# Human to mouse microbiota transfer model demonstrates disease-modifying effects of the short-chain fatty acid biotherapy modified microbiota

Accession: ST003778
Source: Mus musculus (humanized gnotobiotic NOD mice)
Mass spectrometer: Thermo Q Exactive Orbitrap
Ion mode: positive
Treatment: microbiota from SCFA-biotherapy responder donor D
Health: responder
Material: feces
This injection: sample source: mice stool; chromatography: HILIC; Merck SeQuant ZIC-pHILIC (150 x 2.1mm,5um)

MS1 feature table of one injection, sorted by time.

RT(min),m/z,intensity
7.64,335.2341,2.4e6
7.64,354.1545,2.2e6
7.64,254.1503,2.2e6
7.64,323.1238,2.2e6
7.64,398.1445,2.1e6
7.64,260.2588,2.1e6
7.64,287.1973,2.1e6
7.64,468.3344,2.0e6
7.64,313.1504,1.9e6
7.64,353.1704,1.9e6
7.64,200.1399,1.9e6
7.64,330.2643,1.8e6
7.64,389.1706,1.8e6
7.64,333.2183,1.8e6
7.64,386.1239,1.8e6
7.64,316.2852,1.7e6
7.64,362.2083,1.6e6
7.64,275.1608,1.6e6
7.64,293.1499,1.6e6
7.64,308.2588,1.6e6
7.64,278.1394,1.6e6
7.64,208.0977,1.6e6
7.64,329.1508,1.5e6
7.64,314.1593,1.5e6
7.64,198.1132,1.5e6
7.64,282.0969,1.4e6
7.64,328.2232,1.4e6
7.64,432.2432,1.4e6
7.64,394.1976,1.4e6
7.64,305.1504,1.4e6
7.64,304.1186,1.3e6
7.64,363.1555,1.3e6
7.64,336.1444,1.2e6
7.64,330.1542,1.2e6
7.64,206.1180,1.2e6
7.64,398.2331,1.2e6
7.64,86.0968,1.2e6
7.64,424.2802,1.1e6
7.64,324.1931,1.1e6
7.64,261.1238,1.1e6
7.64,242.1393,1.1e6
7.64,408.1663,1.0e6
7.64,384.1649,1.0e6
7.64,319.1657,9.7e5
7.64,259.1286,9.6e5
7.65,443.1619,4.8e6
7.65,391.2081,4.7e6
7.65,283.1658,4.7e6
7.65,456.3317,4.5e6
7.65,344.1826,4.3e6
7.65,324.1436,4.2e6
7.65,288.1926,4.0e6
7.65,468.3062,3.8e6
7.65,304.1878,3.8e6
7.65,334.2379,3.4e6
7.65,210.1131,3.4e6
7.65,263.1395,3.3e6
7.65,274.1756,3.2e6
7.65,345.2127,3.2e6
7.65,318.2033,3.1e6
7.65,228.1235,3.0e6
7.65,254.1389,3.0e6
7.65,336.2534,2.8e6
7.65,430.3164,2.8e6
7.65,317.1136,2.7e6
7.65,184.1086,2.7e6
7.65,347.2339,2.7e6
7.65,542.2705,2.6e6
7.65,216.1235,2.6e6
7.65,351.1562,2.3e6
7.65,329.1140,2.3e6
7.65,326.2093,2.3e6
7.65,224.1286,2.2e6
7.65,466.2919,2.1e6
7.65,153.0663,2.1e6
7.65,611.4283,2.0e6
7.65,262.1076,2.0e6
7.65,320.1624,2.0e6
7.65,336.2297,2.0e6
7.65,308.1129,1.9e6
7.65,346.2144,1.9e6
7.65,369.1656,1.9e6
7.65,358.1982,1.8e6
7.65,322.1285,1.7e6
7.65,312.1931,1.6e6
7.65,265.1554,1.6e6
7.65,337.1766,1.6e6
7.65,174.1130,1.6e6
7.65,350.2085,1.5e6
7.65,382.1981,1.5e6
7.65,432.3321,1.4e6
7.65,444.2135,1.4e6
7.65,266.1392,1.4e6
7.65,307.1289,1.4e6
7.65,469.2099,1.4e6
7.65,400.2482,1.4e6
7.65,258.1458,1.4e6
7.65,316.1384,1.3e6
7.65,277.1184,1.3e6
7.65,322.1770,1.3e6
7.65,279.1710,1.3e6
7.65,368.1128,1.3e6
7.65,268.1299,1.3e6
7.65,301.1190,1.3e6
7.65,346.2587,1.2e6
7.65,448.2293,1.2e6
7.65,437.2501,1.2e6
7.65,247.1083,1.1e6
7.65,343.1300,1.1e6
7.65,324.1273,1.1e6
7.65,330.1170,1.1e6
7.65,298.1426,1.1e6
7.65,423.1774,1.1e6
7.65,448.2807,1.0e6
7.65,299.1602,1.0e6
7.65,222.1132,1.0e6
7.65,375.1567,9.6e5
7.67,321.2176,4.1e6
7.67,325.1384,3.3e6
7.67,300.1925,3.3e6
7.67,429.1454,2.6e6
7.67,313.1198,2.4e6
7.67,330.2036,2.3e6
7.67,549.2932,2.2e6
7.67,367.1501,2.0e6
7.67,442.3171,2.0e6
7.67,261.1452,1.9e6
7.67,350.1738,1.8e6
7.67,232.1549,1.7e6
7.67,435.2248,1.4e6
7.67,365.1713,1.4e6
7.67,250.1441,1.4e6
7.67,227.1512,1.3e6
7.67,264.1235,1.3e6
7.67,409.1645,1.3e6
7.67,379.1507,1.2e6
7.67,157.0976,1.1e6
7.67,479.2128,1.1e6
7.68,258.1346,4.4e6
7.68,327.1544,3.4e6
7.68,475.2288,2.9e6
7.68,132.1022,2.4e6
7.68,318.3008,2.3e6
7.68,218.1393,2.3e6
7.68,190.0504,2.2e6
7.68,228.1600,2.2e6
7.68,323.1605,2.2e6
7.68,292.1183,2.0e6
7.68,504.2635,2.0e6
7.68,352.1877,1.9e6
7.68,269.1746,1.8e6
7.68,255.0868,1.7e6
7.68,511.3294,1.6e6
7.68,395.1819,1.6e6
7.68,195.0659,1.4e6
7.68,248.1035,1.1e6
7.68,200.1289,1.1e6
7.68,299.1730,1.0e6
7.68,217.1080,9.8e5
7.70,283.1083,5.1e6
7.70,271.0610,4.6e6
7.70,281.1499,4.6e6
7.70,223.1698,4.3e6
7.70,271.1908,4.2e6
7.70,248.0927,3.9e6
7.70,252.1236,3.7e6
7.70,269.0662,3.0e6
7.70,282.1338,2.3e6
7.70,258.1229,2.2e6
7.70,133.1015,1.9e6
7.70,297.1579,1.5e6
7.70,283.1282,1.4e6
7.70,535.2781,1.3e6
7.70,216.1024,1.3e6
7.70,281.1148,1.2e6
7.70,355.1506,1.2e6
7.70,442.1662,1.1e6
7.70,515.1917,9.9e5
7.70,255.1593,9.7e5
7.71,290.1246,4.2e6
7.71,248.1497,4.2e6
7.71,263.1037,4.0e6
7.71,118.0865,3.0e6
7.71,156.0659,2.3e6
7.71,226.1191,2.3e6
7.71,338.1229,1.7e6
7.71,369.1778,1.7e6
7.71,98.0602,1.3e6
7.71,247.1289,1.3e6
7.71,101.0599,1.2e6
7.71,371.1941,1.2e6
7.71,387.2246,9.9e5
7.71,427.2198,9.7e5
7.73,142.0979,4.8e6
7.73,415.1297,3.0e6
7.73,162.0765,2.9e6
7.73,295.0795,2.7e6
7.73,152.0710,2.6e6
7.73,264.1091,1.7e6
7.73,345.1106,1.6e6
